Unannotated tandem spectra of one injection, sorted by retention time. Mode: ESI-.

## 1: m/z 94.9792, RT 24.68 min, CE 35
76.9686 100
94.9792 78

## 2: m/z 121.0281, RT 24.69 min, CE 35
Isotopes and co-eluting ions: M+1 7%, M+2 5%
56.9823 5
79.9560 57
93.0333 26
94.9917 25
121.0282 100

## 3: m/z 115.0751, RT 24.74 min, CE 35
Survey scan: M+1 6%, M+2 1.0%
59.0125 7
71.0125 22
71.0490 20
115.0750 100

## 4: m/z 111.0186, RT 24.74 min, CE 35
104.8734 14
111.0186 100

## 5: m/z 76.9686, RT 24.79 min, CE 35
59.9659 1
76.9686 100

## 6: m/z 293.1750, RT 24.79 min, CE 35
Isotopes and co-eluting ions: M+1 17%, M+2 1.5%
51.9162 4
71.0124 12
96.9588 4
105.1272 3
116.0822 4
127.0748 4
132.9957 3
192.1148 10
193.1587 8
207.1368 4
220.1462 64
221.1540 100
235.1318 5
236.1046 96
259.7231 4
265.0204 4

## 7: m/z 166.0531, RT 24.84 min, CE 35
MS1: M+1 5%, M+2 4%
79.9559 34
80.9637 3
166.0531 100

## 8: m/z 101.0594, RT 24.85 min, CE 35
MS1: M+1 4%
56.9943 2
60.9916 2
76.5369 1
101.0595 100

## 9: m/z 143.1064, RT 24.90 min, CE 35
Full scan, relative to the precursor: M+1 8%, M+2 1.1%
73.0281 2
99.0439 19
99.0799 3
100.9245 5
105.8963 3
115.0387 4
125.0592 4
143.1064 100

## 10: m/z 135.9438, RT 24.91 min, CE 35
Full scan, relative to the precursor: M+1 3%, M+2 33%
109.9406 100
135.9437 71

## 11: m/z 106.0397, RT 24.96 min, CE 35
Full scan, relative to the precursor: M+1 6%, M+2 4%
64.0179 11
65.0130 8
76.0374 2
84.1163 2
87.9241 3
106.0397 100

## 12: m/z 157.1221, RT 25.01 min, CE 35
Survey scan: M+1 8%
59.0323 1
85.1120 1
113.0592 10
121.0957 1
157.1221 100

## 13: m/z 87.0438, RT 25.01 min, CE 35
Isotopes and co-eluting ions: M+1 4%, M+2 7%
55.0697 4
67.9776 4
87.0437 100

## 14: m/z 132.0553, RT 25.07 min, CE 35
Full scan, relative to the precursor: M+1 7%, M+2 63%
65.0130 11
106.0397 13
106.0975 9
115.9193 100

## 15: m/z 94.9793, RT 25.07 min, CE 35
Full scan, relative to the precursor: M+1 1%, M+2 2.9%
76.9686 100
94.9792 85

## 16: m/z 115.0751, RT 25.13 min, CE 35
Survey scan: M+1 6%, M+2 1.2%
59.0125 4
60.9465 4
71.0124 28
71.0488 19
97.0282 4
115.0750 100

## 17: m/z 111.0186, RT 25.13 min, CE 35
61.0089 17
68.9552 14
83.0485 20
111.0188 100

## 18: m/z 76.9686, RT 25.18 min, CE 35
75.9609 7
76.9687 100

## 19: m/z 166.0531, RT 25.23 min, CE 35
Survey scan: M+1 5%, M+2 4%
79.9559 36
80.9637 3
166.0530 100

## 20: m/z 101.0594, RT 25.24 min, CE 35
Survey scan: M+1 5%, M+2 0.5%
56.9944 1
60.9917 2
101.0594 100

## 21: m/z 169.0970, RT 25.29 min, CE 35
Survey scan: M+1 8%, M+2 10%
68.0128 2
71.0124 7
82.0285 2
95.0819 2
125.0959 5
140.0699 2
169.0971 100

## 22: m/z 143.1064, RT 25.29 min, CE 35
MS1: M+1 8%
75.0308 2
99.0438 13
99.0803 3
100.9248 5
118.0475 2
143.1064 100

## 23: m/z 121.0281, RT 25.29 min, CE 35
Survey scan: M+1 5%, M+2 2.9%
79.9559 44
93.0332 22
94.9919 11
121.0282 100

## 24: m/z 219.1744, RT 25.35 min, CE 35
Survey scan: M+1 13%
69.9926 1
219.1746 100

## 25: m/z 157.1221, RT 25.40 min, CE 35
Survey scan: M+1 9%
113.0593 10
113.0955 2
133.8598 2
134.9713 2
157.1222 100

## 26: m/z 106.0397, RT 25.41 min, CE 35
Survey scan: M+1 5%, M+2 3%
59.9977 2
61.0898 2
64.0179 7
65.0132 11
106.0397 100

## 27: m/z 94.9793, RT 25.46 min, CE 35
76.9686 100
94.9792 88

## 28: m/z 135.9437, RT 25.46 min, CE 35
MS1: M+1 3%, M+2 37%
109.9406 100
135.9437 64

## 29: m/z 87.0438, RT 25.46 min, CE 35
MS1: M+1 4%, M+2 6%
50.3802 4
50.6963 3
67.1059 4
87.0437 100

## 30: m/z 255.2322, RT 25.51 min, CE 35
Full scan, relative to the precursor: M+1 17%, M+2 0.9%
166.0530 1
255.2324 100

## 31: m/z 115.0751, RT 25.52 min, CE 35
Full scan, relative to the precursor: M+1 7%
59.0126 5
68.0866 4
71.0125 28
71.0489 23
115.0751 100

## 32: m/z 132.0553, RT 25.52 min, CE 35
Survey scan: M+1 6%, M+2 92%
68.9946 9
69.0864 7
111.0363 9
115.9193 100

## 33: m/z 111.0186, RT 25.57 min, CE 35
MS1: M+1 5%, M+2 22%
79.9098 13
111.0185 100

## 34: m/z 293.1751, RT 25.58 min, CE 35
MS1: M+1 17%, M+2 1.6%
71.0125 7
192.1143 8
193.1578 7
220.1458 52
221.1328 7
221.1539 100
235.1326 4
236.0803 4
236.1047 91

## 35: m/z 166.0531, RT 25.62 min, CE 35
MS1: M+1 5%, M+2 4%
79.9559 37
80.9637 3
166.0531 100

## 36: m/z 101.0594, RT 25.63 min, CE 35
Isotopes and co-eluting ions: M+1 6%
56.9942 1
66.9143 1
101.0594 100

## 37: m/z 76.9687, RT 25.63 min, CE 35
59.9658 1
76.9686 100

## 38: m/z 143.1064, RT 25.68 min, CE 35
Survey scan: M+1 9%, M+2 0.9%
57.0124 2
99.0437 19
99.0799 3
100.9247 4
125.0596 3
143.1064 100

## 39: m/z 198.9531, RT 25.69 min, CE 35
61.9738 4
64.0081 5
111.0801 7
128.9958 12
155.0707 9
180.9416 27
198.9534 100

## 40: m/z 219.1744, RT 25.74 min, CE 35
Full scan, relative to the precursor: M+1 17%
57.9343 1
128.1609 1
219.1745 100

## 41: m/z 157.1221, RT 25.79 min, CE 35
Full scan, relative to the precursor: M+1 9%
87.0074 1
113.0596 11
113.0961 2
115.0297 1
129.0543 2
129.9176 1
134.9715 1
157.1221 100

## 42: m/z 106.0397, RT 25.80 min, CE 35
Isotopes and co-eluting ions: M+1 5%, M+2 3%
64.0178 6
65.0131 12
106.0397 100

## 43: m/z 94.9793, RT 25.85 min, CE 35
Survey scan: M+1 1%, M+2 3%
76.9686 100
94.9792 92

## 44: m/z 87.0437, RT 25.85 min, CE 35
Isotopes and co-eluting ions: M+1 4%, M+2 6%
56.9746 4
79.0522 5
87.0438 100

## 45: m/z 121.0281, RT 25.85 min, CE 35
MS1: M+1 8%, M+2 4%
64.9173 5
79.9559 57
93.0332 22
94.9916 21
105.8521 5
121.0282 100

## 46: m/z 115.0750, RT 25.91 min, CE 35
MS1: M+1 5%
59.0125 6
60.0356 3
71.0125 24
71.0488 19
73.0394 5
115.0750 100

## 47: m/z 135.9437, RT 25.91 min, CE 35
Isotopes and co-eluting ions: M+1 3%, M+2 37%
109.9406 100
135.9438 70

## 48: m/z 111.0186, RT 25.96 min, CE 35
71.9060 17
111.0186 100

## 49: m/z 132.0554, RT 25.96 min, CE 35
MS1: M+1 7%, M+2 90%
50.0303 8
65.0133 9
90.9504 8
91.0286 9
112.9840 11
115.9192 100

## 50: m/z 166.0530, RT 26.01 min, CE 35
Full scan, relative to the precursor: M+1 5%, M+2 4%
79.9559 35
80.9637 3
166.0531 100

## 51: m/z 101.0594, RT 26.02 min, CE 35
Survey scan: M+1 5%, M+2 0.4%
56.9945 1
60.9663 1
101.0594 100

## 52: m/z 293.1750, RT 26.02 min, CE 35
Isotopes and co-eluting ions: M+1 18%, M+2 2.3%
66.9594 3
71.0125 10
192.1157 7
193.1584 10
207.1387 7
220.1460 52
221.1538 100
235.1340 5
236.1046 84
293.1765 4

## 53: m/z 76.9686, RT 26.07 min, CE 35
59.9659 1
76.9686 100

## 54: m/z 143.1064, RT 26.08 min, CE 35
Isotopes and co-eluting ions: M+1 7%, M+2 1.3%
63.0216 2
73.0281 2
97.0644 3
97.0709 2
97.1308 2
99.0438 15
100.9244 5
143.1064 100

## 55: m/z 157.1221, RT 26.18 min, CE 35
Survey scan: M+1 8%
113.0594 12
113.0962 2
130.0398 2
134.9720 2
157.1222 100

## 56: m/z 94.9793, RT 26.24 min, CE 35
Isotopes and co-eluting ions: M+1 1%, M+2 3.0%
76.9686 100
94.9792 91

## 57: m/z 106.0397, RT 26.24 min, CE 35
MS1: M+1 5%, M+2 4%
64.0178 14
65.0131 12
106.0397 100

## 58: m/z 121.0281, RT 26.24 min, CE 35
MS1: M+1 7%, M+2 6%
79.9560 34
93.0332 21
94.9917 12
111.0364 7
121.0282 100

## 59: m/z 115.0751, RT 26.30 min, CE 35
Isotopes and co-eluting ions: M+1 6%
71.0125 28
71.0489 21
82.0502 5
115.0750 100

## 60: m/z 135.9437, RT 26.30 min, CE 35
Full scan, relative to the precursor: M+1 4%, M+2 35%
109.9406 100
135.9438 65

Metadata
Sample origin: Mus musculus
MS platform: Thermo Q Exactive Orbitrap
Preparation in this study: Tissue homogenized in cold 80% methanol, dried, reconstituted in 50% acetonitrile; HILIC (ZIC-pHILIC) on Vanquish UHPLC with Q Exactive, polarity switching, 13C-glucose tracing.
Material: placenta
Method: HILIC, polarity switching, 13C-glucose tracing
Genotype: wild type
Sample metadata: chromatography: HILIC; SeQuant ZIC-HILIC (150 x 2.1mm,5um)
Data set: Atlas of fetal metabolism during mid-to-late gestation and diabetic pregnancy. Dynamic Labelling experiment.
